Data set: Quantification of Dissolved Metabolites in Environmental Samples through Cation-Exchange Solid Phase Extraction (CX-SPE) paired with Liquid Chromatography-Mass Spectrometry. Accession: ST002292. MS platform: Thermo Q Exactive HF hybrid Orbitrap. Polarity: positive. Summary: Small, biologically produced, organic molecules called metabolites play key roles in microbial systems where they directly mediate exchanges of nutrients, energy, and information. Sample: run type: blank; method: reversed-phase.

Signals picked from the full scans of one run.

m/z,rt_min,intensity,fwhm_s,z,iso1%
328.100,5.52,3.9e5,3,1,24
246.149,5.52,6.0e4,4,-,-
232.170,5.52,1.6e5,3,-,-
228.138,5.52,1.2e5,65,-,-
181.086,5.52,6.5e4,4,-,-
175.075,5.53,3.8e5,3,1,11
105.034,5.53,1.2e5,4,-,-
147.081,5.53,1.0e5,3,-,-
163.075,5.53,3.3e5,4,1,11
161.060,5.54,1.6e5,5,-,-
162.555,5.54,7.1e4,3,-,-
167.576,5.55,6.4e4,5,-,-
232.154,5.55,1.1e5,66,1,22
274.201,5.56,6.1e4,3,-,-
176.554,5.58,2.4e5,47,-,-
209.108,5.58,1.4e5,53,-,-
214.180,5.58,8.9e4,3,-,-
183.989,5.58,7.7e4,6,-,-
240.196,5.59,2.3e5,4,1,16
348.217,5.59,9.3e4,4,-,-
264.067,5.59,7.6e4,4,-,-
254.136,5.59,6.5e4,38,-,-
111.021,5.60,4.1e5,42,-,-
177.091,5.60,2.6e5,3,1,13
159.081,5.60,7.3e4,3,-,-
188.563,5.60,4.2e5,4,-,-
308.128,5.60,1.5e5,6,1,23
220.097,5.61,1.5e5,4,-,-
314.152,5.61,6.0e4,2,-,-
296.141,5.61,9.3e4,3,-,-
213.089,5.61,6.3e4,4,-,-
339.158,5.62,7.3e4,3,-,-
170.063,5.62,9.6e4,3,-,-
170.060,5.62,7.2e4,3,-,-
188.564,5.63,4.2e5,2,-,-
258.149,5.63,1.4e5,63,-,-
164.107,5.65,8.5e4,6,-,-
211.079,5.66,7.3e4,6,-,-
249.095,5.66,3.4e5,3,1,8
205.565,5.66,9.5e4,3,-,-
202.123,5.66,8.1e4,5,-,-
138.091,5.66,7.1e4,6,-,-
188.564,5.67,4.1e5,6,-,-
183.989,5.67,6.2e4,5,-,-
230.154,5.68,9.8e4,4,-,-
162.091,5.70,3.5e5,5,1,11
219.102,5.70,6.4e4,4,-,-
190.123,5.71,9.6e4,4,-,-
468.091,5.71,9.2e4,2,-,-
114.039,5.71,7.2e4,29,-,-
453.344,5.72,1.1e5,3,-,-
205.144,5.72,8.6e4,3,-,-
189.091,5.72,8.0e4,5,-,-
173.165,5.72,9.6e4,4,-,-
255.102,5.73,1.6e5,3,-,-
253.050,5.74,1.4e5,3,-,-
203.070,5.75,9.9e4,3,-,-
188.564,5.75,4.3e5,2,-,-
264.102,5.76,9.1e4,5,-,-
188.564,5.77,4.1e5,2,-,-
312.160,5.77,2.1e5,3,1,22
346.175,5.77,9.0e4,3,-,-
124.112,5.78,2.4e5,3,-,-
188.128,5.78,1.8e5,3,-,-
201.150,5.78,6.6e4,68,-,-
207.065,5.79,2.1e5,4,1,14
109.065,5.79,7.9e4,5,-,-
188.564,5.80,4.1e5,1,-,-
151.112,5.81,8.9e4,6,-,-
213.112,5.81,6.5e4,3,-,-
232.170,5.82,8.6e4,4,-,-
310.014,5.82,1.1e5,3,-,-
308.016,5.82,9.5e4,3,-,-
261.112,5.83,1.1e5,3,-,-
255.065,5.84,1.8e5,3,1,15
218.157,5.84,1.3e5,80,-,-
285.087,5.84,6.4e4,3,-,-
191.070,5.84,1.2e5,3,-,-
208.550,5.84,6.2e4,2,-,-
421.093,5.85,8.7e4,3,-,-
183.988,5.87,6.7e4,3,-,-
175.075,5.87,1.1e5,4,-,-
196.170,5.89,3.3e5,12,-,-
356.132,5.89,1.2e5,2,1,30
174.091,5.90,3.8e5,4,1,12
176.107,5.90,8.4e4,4,-,-
240.196,5.90,7.9e4,6,-,-
183.988,5.90,6.2e4,3,-,-
288.217,5.91,1.2e5,3,-,-
380.265,5.91,7.7e4,3,-,-
345.227,5.91,6.3e4,2,-,-
180.138,5.91,3.4e5,6,1,11
217.089,5.91,1.5e5,2,-,-
102.533,5.92,3.0e5,53,-,-
190.123,5.92,1.3e5,4,-,-
242.045,5.93,6.1e4,4,-,-
152.036,5.93,8.5e4,246,-,-
195.084,5.93,6.3e4,5,-,-
178.123,5.94,1.2e5,15,-,-
231.102,5.94,7.1e4,4,-,-
221.081,5.95,1.2e5,5,-,-
284.128,5.95,1.1e5,36,1,25
158.986,5.95,6.5e4,219,-,-
232.170,5.95,6.3e4,4,-,-
177.091,5.97,5.3e5,5,1,13
162.091,5.97,2.1e5,4,-,-
220.097,5.97,1.4e5,3,-,-
159.081,5.97,8.6e4,5,-,-
370.148,5.97,6.3e4,3,-,-
195.994,5.98,9.0e4,267,-,-
205.086,5.98,8.7e4,7,-,-
109.023,5.99,2.8e5,201,-,-
191.070,5.99,1.7e5,4,-,-
212.165,5.99,8.7e4,4,-,-
151.075,5.99,3.1e5,4,-,-
169.563,6.00,6.1e4,5,-,-
188.564,6.00,4.4e5,4,-,-
217.089,6.00,1.6e5,5,-,-
475.326,6.01,4.1e5,3,1,26
498.402,6.01,2.6e5,3,1,29
470.371,6.01,1.7e5,3,1,25
164.107,6.01,9.4e4,3,-,-
202.086,6.01,6.2e4,4,-,-
227.175,6.01,2.2e5,3,2,22
141.030,6.01,2.0e5,3,-,-
193.086,6.01,6.6e4,6,-,-
283.165,6.02,5.1e5,3,1,15
305.147,6.02,2.9e5,4,-,-
236.107,6.02,7.7e4,3,-,-
286.180,6.03,2.0e5,3,1,20
225.094,6.05,1.0e5,4,-,-
183.989,6.05,6.0e4,6,-,-
188.564,6.06,4.3e5,9,-,-
175.075,6.06,3.1e5,6,1,11
225.123,6.06,6.5e4,3,-,-
162.091,6.08,8.7e4,4,-,-
221.074,6.09,1.3e5,4,-,-
183.989,6.09,6.2e4,3,-,-
216.138,6.10,9.2e4,4,-,-
286.180,6.11,2.6e5,3,1,18
217.089,6.11,1.5e5,18,-,-
198.185,6.11,6.2e4,22,-,-
220.097,6.11,1.1e5,5,-,-
320.186,6.11,7.2e4,4,-,-
264.196,6.11,7.1e4,28,-,-
366.076,6.12,6.2e4,2,-,-
316.227,6.12,8.6e4,3,-,-
185.066,6.12,6.5e4,3,-,-
287.071,6.13,2.3e5,3,1,12
149.060,6.13,3.7e5,3,1,12
333.076,6.13,1.2e5,3,-,-
121.029,6.13,1.1e5,4,-,-
308.222,6.13,8.4e4,4,-,-
328.097,6.13,8.0e4,2,-,-
292.049,6.13,7.8e4,3,-,-
174.091,6.14,1.9e5,5,-,-
164.552,6.14,1.8e5,3,2,18
209.060,6.14,1.2e5,3,-,-
183.989,6.14,6.7e4,2,-,-
191.107,6.16,1.8e5,5,-,-
213.037,6.16,1.8e5,3,-,-
183.989,6.17,6.4e4,4,-,-
195.084,6.17,3.3e5,4,1,12
111.021,6.18,3.4e5,5,-,-
422.142,6.18,3.6e5,3,1,27
163.039,6.18,1.3e5,3,-,-
236.165,6.19,2.1e5,4,-,-
184.043,6.19,1.4e5,4,-,-
168.010,6.19,8.4e4,154,-,-
213.091,6.23,3.2e5,3,-,-
398.275,6.23,9.6e4,6,-,-
421.093,6.24,4.3e5,3,1,30
225.094,6.24,2.9e5,8,1,17
221.081,6.24,6.7e4,4,-,-
183.989,6.24,6.7e4,4,-,-
174.185,6.25,2.6e5,4,1,12
204.139,6.25,1.0e5,5,-,-
212.128,6.26,1.0e5,3,-,-
166.123,6.26,1.5e5,6,-,-
188.563,6.27,4.4e5,7,-,-
202.123,6.27,1.6e5,3,-,-
233.201,6.27,1.5e5,30,-,-
166.086,6.27,9.3e4,8,-,-
187.075,6.28,6.9e4,3,-,-
356.132,6.29,2.2e5,3,1,25
203.128,6.30,2.7e5,2,-,-
162.068,6.30,2.3e5,3,2,20
282.101,6.30,1.5e5,2,-,-
235.075,6.30,1.1e5,3,-,-
121.101,6.30,7.8e4,3,-,-
361.197,6.30,6.1e4,3,-,-
182.581,6.30,1.5e5,3,-,-
323.128,6.30,1.5e5,2,-,-
185.117,6.30,1.5e5,3,-,-
139.112,6.30,1.3e5,3,-,-
219.102,6.30,9.3e4,5,-,-
360.191,6.30,6.6e4,3,-,-
219.570,6.31,1.1e5,3,-,-
266.081,6.31,8.1e4,3,-,-
156.991,6.31,1.6e5,166,-,-
259.097,6.31,1.4e5,3,-,-
260.165,6.31,1.1e5,3,-,-
209.154,6.32,1.1e5,4,-,-
213.999,6.32,8.0e4,3,-,-
183.989,6.32,6.6e4,3,-,-
167.107,6.33,2.6e5,4,1,9
189.091,6.34,3.4e5,3,1,12
216.196,6.34,1.3e5,3,-,-
207.102,6.34,8.0e4,3,-,-
225.055,6.35,1.6e5,3,-,-
286.180,6.35,6.8e4,5,-,-
175.075,6.36,3.7e5,3,1,10
243.065,6.36,1.6e5,3,-,-
193.086,6.36,8.7e4,3,-,-
198.149,6.36,3.1e5,3,1,15
216.159,6.36,2.0e5,2,-,-
181.090,6.37,8.6e4,39,-,-
195.042,6.37,8.3e4,3,-,-
345.227,6.37,3.3e5,3,1,20
296.141,6.37,2.3e5,3,-,-
195.138,6.37,6.1e4,11,-,-
180.138,6.38,3.9e5,5,1,13
195.084,6.38,1.5e5,4,-,-
158.154,6.38,1.2e5,5,-,-
292.133,6.38,9.6e4,3,-,-
200.074,6.38,2.8e5,4,-,-
181.054,6.38,2.2e5,3,2,23
169.086,6.38,9.4e4,9,-,-
188.563,6.39,4.2e5,5,-,-
255.159,6.39,2.8e5,3,1,17
217.089,6.39,1.5e5,6,-,-
204.139,6.39,8.4e4,3,-,-
201.131,6.39,9.0e4,95,-,-
147.081,6.39,6.6e4,5,-,-
167.549,6.41,1.3e5,5,-,-
244.170,6.41,8.6e4,4,-,-
142.034,6.42,1.8e5,128,-,-
202.180,6.42,1.1e5,3,-,-
188.563,6.43,4.6e5,3,-,-
202.217,6.43,3.3e5,3,1,16
205.086,6.43,2.7e5,3,1,17
177.091,6.43,2.3e5,5,1,15
356.132,6.43,2.2e5,2,1,24
300.196,6.43,9.6e4,4,-,-
94.547,6.43,6.8e4,11,-,-
199.988,6.43,3.6e5,8,-,-
192.976,6.43,2.0e5,254,-,-
171.035,6.44,2.7e5,219,-,-
194.118,6.44,1.8e5,712,-,-
167.549,6.44,1.6e5,36,-,-
124.041,6.44,1.4e5,236,-,-
167.999,6.44,1.1e5,191,-,-
108.081,6.44,6.7e4,63,-,-
183.936,6.44,6.4e4,4,-,-
182.033,6.44,6.3e4,121,-,-
152.995,6.44,2.1e5,245,-,-
183.521,6.44,1.8e5,4,-,-
125.038,6.44,1.7e5,236,-,-
156.991,6.44,1.7e5,3,-,-
222.512,6.44,1.7e5,4,-,-
389.314,6.44,6.6e4,2,-,-
179.107,6.44,6.3e4,6,-,-
247.178,6.45,3.8e5,3,1,18
137.988,6.45,1.2e5,8,-,-
166.123,6.45,9.3e4,3,-,-
233.132,6.45,8.6e4,3,-,-
350.175,6.45,6.5e4,5,-,-
145.170,6.45,6.2e4,92,-,-
225.196,6.45,4.5e5,4,1,15
193.615,6.45,2.5e5,3,-,-
309.149,6.45,1.8e5,3,1,20
184.820,6.45,1.7e5,2,-,-
157.029,6.45,1.6e5,40,-,-
155.991,6.45,9.7e4,189,-,-
178.991,6.45,8.5e4,220,-,-
231.102,6.45,8.0e4,6,-,-
130.159,6.45,6.8e4,9,-,-
187.177,6.45,6.6e4,3,-,-
93.022,6.45,6.1e4,16,-,-
199.030,6.46,3.6e5,206,-,-
217.089,6.46,1.5e5,2,-,-
102.533,6.46,3.8e5,99,-,-
158.981,6.46,1.3e5,165,-,-
101.985,6.46,1.3e5,254,-,-
113.036,6.46,1.1e5,8,-,-
128.036,6.46,7.1e4,35,-,-
356.186,6.47,2.1e5,10,-,-
210.205,6.47,1.0e5,44,-,-
169.009,6.47,7.5e4,146,-,-
186.019,6.47,7.2e4,237,-,-
110.522,6.47,4.1e5,226,-,-
102.092,6.47,2.4e5,10,-,-
192.062,6.47,1.1e5,112,-,-
109.042,6.47,8.1e4,2,-,-
302.139,6.47,7.8e4,3,-,-
190.979,6.48,3.2e5,259,-,-
111.541,6.48,2.9e5,25,-,-
98.995,6.48,1.4e5,231,-,-
169.068,6.48,6.3e4,5,-,-
226.086,6.49,1.0e5,3,-,-
234.170,6.49,6.5e4,3,-,-
286.180,6.49,6.3e4,3,-,-
153.128,6.49,1.1e5,3,-,-
171.138,6.50,9.5e4,2,-,-
251.070,6.51,1.6e5,3,-,-
111.021,6.51,4.1e5,9,-,-
232.097,6.52,4.0e5,3,1,15
254.081,6.52,1.5e5,3,-,-
151.075,6.52,1.2e5,4,-,-
345.227,6.52,1.2e5,4,-,-
189.091,6.53,4.4e5,3,1,16
151.112,6.53,6.7e4,6,-,-
163.075,6.53,3.5e5,4,1,10
271.097,6.53,3.2e5,3,1,16
253.086,6.53,2.6e5,3,1,21
161.096,6.53,8.8e4,8,-,-
216.565,6.53,7.5e4,3,-,-
165.091,6.54,1.7e5,3,-,-
169.122,6.54,8.2e4,6,-,-
190.123,6.55,6.7e4,7,-,-
188.564,6.55,4.4e5,20,-,-
211.076,6.55,3.2e5,3,1,16
254.118,6.55,8.5e4,3,-,-
273.058,6.56,1.8e5,3,-,-
216.139,6.56,7.0e4,4,-,-
300.196,6.56,1.4e5,4,1,23
183.989,6.56,7.1e4,4,-,-
186.555,6.56,6.7e4,3,-,-
240.069,6.56,6.4e4,29,-,-
209.100,6.57,1.4e5,4,-,-
204.102,6.58,1.4e5,3,-,-
438.083,6.58,1.2e5,12,-,-
244.133,6.59,8.9e4,5,-,-
207.102,6.60,6.6e4,3,-,-
227.107,6.61,2.8e5,3,1,16
272.165,6.61,1.2e5,3,-,-
219.102,6.61,8.6e4,4,-,-
92.523,6.61,6.5e4,14,-,-
111.021,6.61,3.8e5,16,-,-
159.081,6.61,2.4e5,4,1,13
183.989,6.62,6.7e4,3,-,-
244.170,6.62,9.3e4,3,-,-
197.154,6.62,7.0e4,4,-,-
332.222,6.62,6.2e4,3,-,-
230.085,6.63,1.3e5,3,-,-
217.089,6.64,1.4e5,16,-,-
193.068,6.65,2.7e5,3,1,12
175.075,6.65,1.8e5,7,-,-
180.138,6.66,3.7e5,7,-,-
173.165,6.66,4.6e5,3,1,9
395.095,6.66,2.1e5,2,1,20
430.133,6.66,1.1e5,3,-,-
193.086,6.66,8.2e4,4,-,-
253.050,6.67,2.1e5,3,1,19
271.060,6.67,1.4e5,3,-,-
245.118,6.67,1.3e5,4,-,-
216.547,6.67,1.2e5,3,2,26
247.133,6.67,7.1e4,4,-,-
183.989,6.67,6.4e4,7,-,-
209.100,6.68,3.2e5,5,1,15
200.165,6.68,6.8e4,11,-,-
205.086,6.68,2.5e5,3,1,11
253.086,6.68,2.4e5,3,1,20
207.560,6.68,8.4e4,2,-,-
202.180,6.69,9.9e4,3,-,-
228.073,6.69,9.0e4,2,-,-
223.097,6.69,8.6e4,3,-,-
174.091,6.69,6.0e4,4,-,-
176.107,6.70,2.7e5,5,-,-
254.081,6.71,8.6e4,3,-,-
195.533,6.71,2.2e5,3,-,-
158.154,6.72,3.4e5,5,1,9
234.113,6.72,2.1e5,3,1,13
280.097,6.72,1.5e5,3,1,22
274.090,6.72,1.2e5,5,-,-
163.112,6.73,3.7e5,8,1,13
312.102,6.73,8.0e4,4,-,-
271.076,6.74,2.0e5,5,1,13
210.185,6.74,1.7e5,7,1,15
273.089,6.74,1.4e5,3,-,-
231.102,6.74,1.2e5,3,-,-
246.113,6.74,6.2e4,6,-,-
153.127,6.75,8.7e4,3,-,-
171.138,6.75,7.0e4,4,-,-
222.091,6.76,1.2e5,3,-,-
260.149,6.77,1.6e5,100,-,-
171.006,6.78,2.2e5,226,-,-
200.107,6.78,2.2e5,3,1,16
192.138,6.78,1.0e5,7,-,-
188.071,6.78,1.0e5,3,-,-
305.207,6.78,9.2e4,46,-,-
219.138,6.79,1.6e5,3,-,-
235.097,6.79,1.1e5,4,-,-
220.097,6.79,8.6e4,3,-,-
282.131,6.80,9.9e4,59,-,-
221.081,6.80,7.9e4,4,-,-
259.079,6.80,7.8e4,3,-,-
190.123,6.81,1.2e5,8,-,-
187.127,6.82,2.6e5,112,-,-
270.116,6.82,1.0e5,3,-,-
